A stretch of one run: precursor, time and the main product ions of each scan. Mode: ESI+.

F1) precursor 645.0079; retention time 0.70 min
202.973 528
330.833 528
331.789 546
355.017 452
355.105 396
377.834 358
425.130 999
435.980 377
446.848 377
452.991 434
470.825 678
544.975 415
586.807 660
600.836 584
609.041 358
618.777 320

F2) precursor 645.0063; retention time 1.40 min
188.938 459
243.084 679
327.041 539
332.003 340
352.027 559
392.383 399
398.324 739
461.975 479
513.949 440
518.007 320
554.211 479
582.019 779
584.198 380
637.705 320
640.053 380
641.493 679
641.974 340
642.020 999
643.339 519

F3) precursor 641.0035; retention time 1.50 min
132.983 284
266.159 247
327.869 296
334.103 321
356.918 284
374.858 259
414.049 271
450.977 222
461.197 271
486.902 234
490.573 210
493.988 419
506.706 247
542.002 197
547.483 382
547.975 247
584.537 271
599.980 210
602.021 395
628.838 222
633.901 321
641.002 999

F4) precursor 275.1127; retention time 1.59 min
111.030 46
189.079 60
231.078 94
234.952 159
238.991 79
252.964 99
275.109 999

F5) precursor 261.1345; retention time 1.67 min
84.043 38
86.098 75
107.046 31
109.029 126
128.965 60
132.103 65
142.051 33
163.021 35
185.122 35
197.129 26
203.021 44
208.101 45
218.098 30
236.950 33
243.048 28
243.122 28
255.012 40
261.132 999

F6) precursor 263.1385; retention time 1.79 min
131.027 48
148.059 26
164.051 33
216.933 31
218.962 22
221.067 34
222.980 26
229.026 33
239.918 39
239.976 31
261.132 999
263.136 334

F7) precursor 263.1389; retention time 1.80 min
75.986 31
198.073 21
261.097 51
261.131 999
263.136 204

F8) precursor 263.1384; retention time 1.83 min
144.098 23
190.964 20
236.117 22
247.071 27
258.896 20
261.131 999
263.136 417

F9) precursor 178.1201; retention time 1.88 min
91.053 47
102.946 49
119.048 231
131.992 62
148.067 62
153.944 51
178.123 999

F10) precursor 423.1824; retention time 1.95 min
111.046 149
133.101 96
178.059 74
203.004 66
204.075 61
227.931 61
228.081 72
248.117 58
265.084 88
277.111 42
306.902 85
322.808 58
347.005 50
363.250 64
367.064 66
371.107 66
376.810 42
393.222 42
398.985 56
399.085 61
421.105 56
421.166 260
423.185 999

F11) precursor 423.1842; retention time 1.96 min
177.074 84
190.084 58
197.046 72
238.963 61
344.908 55
391.332 101
401.994 66
420.665 110
420.729 90
421.109 78
421.167 95
423.182 999

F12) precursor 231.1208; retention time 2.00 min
121.098 100
146.992 75
171.020 152
207.021 53
225.931 78
231.122 999

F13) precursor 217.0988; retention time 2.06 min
132.987 85
144.080 999
145.086 205
156.077 62
172.103 51
173.050 48
174.960 58
204.066 69
217.101 824

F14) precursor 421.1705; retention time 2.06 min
192.929 66
195.119 72
217.072 60
218.104 60
219.127 99
222.039 75
228.050 96
231.032 111
249.010 60
295.165 69
341.079 66
347.132 215
351.928 138
355.096 60
357.006 48
357.196 60
363.171 60
379.093 69
382.851 60
383.056 78
387.039 84
403.142 48
405.154 48
413.107 54
419.092 51
421.169 999

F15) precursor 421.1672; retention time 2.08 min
86.069 101
174.994 65
176.042 74
181.994 77
199.960 77
241.052 80
254.145 83
269.114 54
270.151 65
271.129 54
294.033 54
327.166 56
347.126 83
350.167 80
353.393 68
359.179 56
364.109 51
365.118 65
381.118 56
405.156 74
419.119 71
421.170 999

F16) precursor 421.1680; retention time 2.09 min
115.960 59
141.059 48
158.056 46
162.077 69
171.021 65
180.071 101
195.020 48
199.173 67
205.048 59
207.123 73
228.060 59
236.052 65
240.098 63
242.088 48
245.043 52
245.138 96
262.883 73
263.122 69
278.089 65
327.205 69
347.127 111
368.872 48
381.071 52
403.174 54
403.344 50
406.384 52
419.132 75
421.171 999

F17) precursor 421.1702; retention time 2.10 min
132.984 68
159.007 71
168.044 42
174.110 97
178.067 90
178.113 40
197.066 52
208.089 54
233.100 66
239.082 45
242.991 68
250.951 64
254.037 50
278.913 50
297.057 42
299.110 54
300.009 40
304.018 40
313.221 113
341.186 52
348.125 54
353.083 45
358.180 64
361.137 42
397.852 57
403.348 45
419.159 64
421.167 999

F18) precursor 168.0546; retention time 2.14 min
84.959 46
86.955 92
104.036 72
105.964 44
108.080 68
121.971 74
134.968 55
135.049 42
139.054 85
139.080 96
140.953 50
144.991 96
146.038 68
148.054 129
149.062 48
149.961 50
151.097 52
155.052 109
162.009 48
163.007 59
168.053 999

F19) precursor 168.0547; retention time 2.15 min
84.959 26
100.048 65
103.034 34
117.040 38
117.064 25
124.988 37
126.043 34
126.973 24
129.028 25
132.960 24
133.029 49
134.964 31
139.051 142
145.017 26
147.041 79
148.058 64
151.093 25
155.043 64
159.080 23
168.055 999

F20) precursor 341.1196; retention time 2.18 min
83.047 77
87.046 48
126.056 84
128.043 70
133.969 64
138.065 57
141.950 54
151.032 64
168.043 43
182.084 107
184.928 64
199.032 59
203.072 70
217.100 64
223.142 48
224.103 70
225.103 64
227.137 91
229.102 127
243.079 61
259.033 66
279.140 50
280.195 73
282.129 52
288.894 50
318.970 54
324.162 68
341.119 999

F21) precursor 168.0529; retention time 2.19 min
84.960 254
97.102 95
105.031 69
113.036 59
121.077 113
135.045 120
148.059 44
162.001 49
168.054 999

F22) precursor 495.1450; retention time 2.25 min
115.054 60
180.088 150
193.046 54
195.063 136
196.084 57
197.085 79
198.109 60
209.095 68
249.031 62
261.067 60
283.110 57
315.100 68
328.108 74
337.106 79
337.226 54
352.929 68
375.198 170
405.160 65
407.118 60
413.143 71
447.205 91
450.211 54
467.523 131
469.167 71
492.141 57
493.135 62
493.224 68
495.147 999

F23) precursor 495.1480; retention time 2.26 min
129.055 44
175.150 35
186.053 48
195.073 36
209.026 38
212.120 57
225.988 41
237.033 39
265.017 57
266.115 32
267.089 36
275.083 36
278.072 45
300.044 48
301.103 35
342.969 44
356.957 46
375.203 170
376.135 60
415.184 74
419.123 30
435.188 35
462.196 35
479.222 32
480.227 35
493.171 39
493.234 86
495.148 999

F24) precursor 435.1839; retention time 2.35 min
128.087 17
131.068 11
143.066 11
147.092 18
156.103 12
177.086 12
191.092 14
227.203 13
231.089 16
240.140 13
245.043 23
248.021 15
258.999 13
265.911 11
275.030 12
287.082 14
287.109 31
306.144 12
350.188 14
356.700 12
359.729 14
361.149 141
362.146 30
370.978 12
396.051 14
433.119 17
433.243 12
435.184 999

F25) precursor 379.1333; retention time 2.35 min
207.055 35
221.069 22
245.887 21
251.084 26
253.006 20
261.129 21
277.096 42
295.105 21
315.197 22
319.136 174
320.136 28
331.127 24
334.233 20
377.141 999
379.134 608

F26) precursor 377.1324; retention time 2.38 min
87.044 83
110.068 95
164.068 89
172.989 71
189.043 86
195.061 101
213.096 77
221.070 77
224.084 80
232.084 86
261.129 151
262.130 83
271.071 157
285.170 95
319.139 999
320.139 83
322.123 86
324.994 101
331.142 120
335.036 77
335.915 74
339.269 120
349.870 71
353.064 71
355.199 188
375.129 120
375.193 129
375.240 71

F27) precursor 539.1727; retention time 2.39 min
103.074 47
125.001 111
133.093 53
142.937 37
169.025 46
195.036 38
197.943 35
208.984 34
213.986 37
220.972 37
243.119 44
261.026 81
287.143 41
307.024 38
321.092 44
347.197 37
353.144 34
395.061 52
419.230 116
437.236 43
438.234 61
461.239 44
464.127 44
483.464 47
492.104 37
493.967 35
524.961 44
539.170 999

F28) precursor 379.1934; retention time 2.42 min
133.976 120
155.071 58
189.074 61
222.054 67
242.152 64
246.118 61
251.074 58
259.106 67
288.094 55
310.939 67
313.933 85
319.134 61
320.132 61
329.056 82
331.248 70
334.191 55
345.097 58
349.020 102
361.154 96
361.191 64
363.160 129
371.029 55
377.084 79
377.144 111
379.191 999

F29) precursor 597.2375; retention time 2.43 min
75.046 37
140.065 28
141.054 29
156.072 33
179.970 40
180.101 30
214.085 40
281.059 30
305.157 40
315.142 42
327.134 32
363.381 35
371.132 29
388.966 40
403.151 72
421.166 32
435.150 33
450.102 40
455.987 34
462.923 40
483.008 39
507.909 34
511.234 43
524.240 35
549.218 44
579.233 58
582.259 38
597.237 999

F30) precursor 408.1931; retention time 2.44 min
129.055 92
131.063 145
191.067 80
227.082 73
234.234 122
244.094 122
249.039 92
301.050 130
305.154 92
305.174 69
320.134 61
329.026 69
331.177 88
339.231 134
360.102 77
365.143 111
371.094 92
379.199 107
392.196 115
406.193 96
408.195 999

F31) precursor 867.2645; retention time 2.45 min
149.059 30
219.048 42
251.078 32
262.153 31
283.967 36
323.159 27
351.094 35
375.409 35
395.942 35
397.168 30
403.185 64
415.719 30
538.135 32
549.881 46
560.030 35
579.233 30
591.157 37
596.995 29
597.238 999
598.240 107
599.242 111
600.767 29
622.041 47
643.636 30
665.059 31
748.153 30
821.899 39
865.490 37

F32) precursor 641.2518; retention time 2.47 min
89.059 161
133.086 268
156.012 172
157.013 22
177.112 94
271.031 135
283.176 25
327.203 32
371.228 999
372.231 232
373.233 35

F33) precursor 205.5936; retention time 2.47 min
89.059 98
100.989 48
119.001 132
126.045 238
127.010 63
128.948 54
133.076 43
135.048 61
137.012 43
139.054 243
145.016 80
148.059 117
153.049 48
157.012 35
161.065 903
163.023 225
164.031 33
170.067 50
173.923 41
174.787 30
181.040 230
182.042 56
183.078 999
185.077 69
189.040 91
189.193 59
190.002 61
195.940 33

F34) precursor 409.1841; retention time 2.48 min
349.184 118
407.189 999
409.188 119

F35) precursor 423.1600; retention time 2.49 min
173.882 17
177.046 22
181.037 20
205.073 13
207.055 76
221.064 18
226.089 18
233.069 34
237.126 14
251.076 20
251.192 14
258.017 13
265.095 14
271.999 13
277.097 20
278.133 14
298.807 14
321.120 17
335.139 14
363.163 103
365.146 31
380.139 14
383.945 16
386.058 18
392.047 17
392.730 13
421.167 595
423.160 999

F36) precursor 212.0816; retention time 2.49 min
100.026 32
125.037 33
134.974 43
135.048 29
138.033 30
138.132 25
139.052 229
143.087 25
146.040 25
148.058 55
150.998 25
151.029 34
152.059 59
155.051 42
159.050 54
160.045 68
161.066 162
163.028 98
168.061 55
174.077 42
177.042 37
179.002 43
181.059 29
182.801 33
183.080 131
184.082 32
190.068 56
212.081 999

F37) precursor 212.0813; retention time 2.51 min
84.958 36
118.051 81
126.045 39
131.934 83
133.016 44
139.054 237
146.042 157
147.111 59
152.063 180
159.031 29
161.061 152
163.026 47
167.052 59
172.933 44
174.078 58
175.071 32
177.032 44
181.037 41
181.082 34
183.079 186
189.047 98
190.068 95
195.127 58
207.049 30
212.082 999

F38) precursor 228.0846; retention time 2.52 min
153.056 27
154.065 83
155.058 37
179.058 39
180.070 29
181.076 551
182.082 31
199.087 999
200.091 158
209.071 176
228.088 205

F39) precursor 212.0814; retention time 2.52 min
79.057 32
84.957 51
93.878 78
119.036 48
139.060 42
148.055 128
152.059 74
154.999 63
159.029 51
161.060 105
169.121 61
174.076 51
177.016 32
178.127 57
183.081 135
196.131 34
207.052 42
212.082 999

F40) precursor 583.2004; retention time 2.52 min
111.042 45
124.998 69
135.078 34
161.133 29
187.081 45
189.093 35
199.098 44
211.043 34
269.076 34
291.118 34
311.136 44
329.148 41
394.092 39
401.109 46
412.912 36
448.976 58
463.252 145
464.181 32
464.262 41
483.280 73
500.584 34
506.113 35
508.175 31
565.253 51
580.115 32
581.183 46
581.249 111
583.195 999

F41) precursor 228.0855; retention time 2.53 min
78.985 21
114.049 20
114.971 22
122.078 22
153.996 26
154.065 103
155.066 22
164.066 36
170.057 20
180.066 23
181.076 530
182.076 25
185.973 27
186.957 24
199.087 999
200.087 108
209.068 82
210.072 66
228.085 186

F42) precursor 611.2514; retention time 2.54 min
81.070 89
113.063 89
122.932 77
135.022 77
197.098 175
206.104 65
213.068 67
225.983 81
239.090 67
296.071 120
301.073 79
303.167 65
317.076 91
331.016 67
354.071 89
361.072 67
372.977 65
409.160 115
417.167 115
442.167 84
461.323 67
469.058 81
494.262 86
500.179 79
514.182 84
585.779 67
609.195 103
611.246 999

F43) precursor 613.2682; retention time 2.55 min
111.048 14
134.098 14
145.100 11
155.085 10
176.151 9
197.080 29
213.073 12
214.955 10
215.081 10
315.150 9
316.146 11
317.145 9
336.900 11
343.130 16
372.139 9
409.150 10
417.169 104
418.177 12
419.184 9
507.258 10
548.952 13
554.017 11
571.217 14
596.331 9
600.284 13
604.871 10
611.250 113
613.267 999

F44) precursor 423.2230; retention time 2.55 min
125.067 47
131.000 55
136.928 40
147.045 40
172.945 48
177.116 47
178.096 81
187.781 55
188.110 57
226.051 59
259.104 33
260.059 47
261.143 74
273.065 55
306.156 47
346.096 33
363.118 52
363.160 105
364.163 52
376.102 52
382.135 41
390.130 33
400.008 45
403.168 36
404.168 55
406.171 36
421.170 828
423.221 999

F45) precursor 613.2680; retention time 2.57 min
163.148 22
191.090 27
197.080 23
203.092 19
213.072 19
214.937 16
219.078 30
301.128 16
309.155 17
315.152 23
331.148 16
348.030 27
360.097 16
409.108 19
409.172 16
417.169 33
418.177 41
435.175 16
457.130 17
465.490 22
545.066 19
558.245 19
567.137 17
568.886 19
586.290 17
591.658 19
611.252 264
613.268 999

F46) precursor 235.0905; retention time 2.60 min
125.025 132
126.045 58
134.090 64
138.025 58
139.048 109
146.037 70
147.038 312
148.061 76
152.064 62
159.052 127
160.043 212
161.063 95
177.044 142
177.965 70
178.996 72
181.037 169
182.063 123
183.081 169
190.069 70
193.067 64
196.083 74
203.009 60
204.075 127
205.013 162
205.088 140
213.086 109
224.021 66
235.091 999

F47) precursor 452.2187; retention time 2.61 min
393.210 644
394.212 90
395.216 25
452.219 999

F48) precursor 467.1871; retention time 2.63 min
349.184 64
407.189 195
408.187 44
465.195 999
467.188 467

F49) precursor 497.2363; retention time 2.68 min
119.085 6
136.036 7
203.953 6
219.055 6
243.118 6
283.110 8
363.161 6
377.122 8
419.218 7
434.182 8
445.080 13
453.017 6
472.108 12
472.798 8
479.254 7
495.164 7
495.240 280
497.236 999

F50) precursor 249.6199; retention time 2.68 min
89.060 53
110.044 69
113.015 38
123.069 38
126.043 50
134.051 43
139.051 63
140.061 46
145.018 153
161.066 395
162.065 42
163.026 234
174.072 58
181.039 142
183.076 258
189.041 145
196.089 133
205.093 577
205.154 45
207.054 441
208.057 44
215.060 43
218.097 43
225.064 66
227.104 999
233.069 281
234.073 40
247.064 52

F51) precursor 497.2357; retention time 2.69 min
437.240 80
495.242 750
497.236 999

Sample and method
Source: Homo sapiens
Mass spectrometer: maXis
Preparation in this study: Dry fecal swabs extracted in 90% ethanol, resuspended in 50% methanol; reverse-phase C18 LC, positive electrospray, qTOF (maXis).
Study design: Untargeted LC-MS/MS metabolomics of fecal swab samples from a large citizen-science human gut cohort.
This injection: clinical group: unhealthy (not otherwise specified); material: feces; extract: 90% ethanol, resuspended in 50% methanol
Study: AmericanGut3K dataset
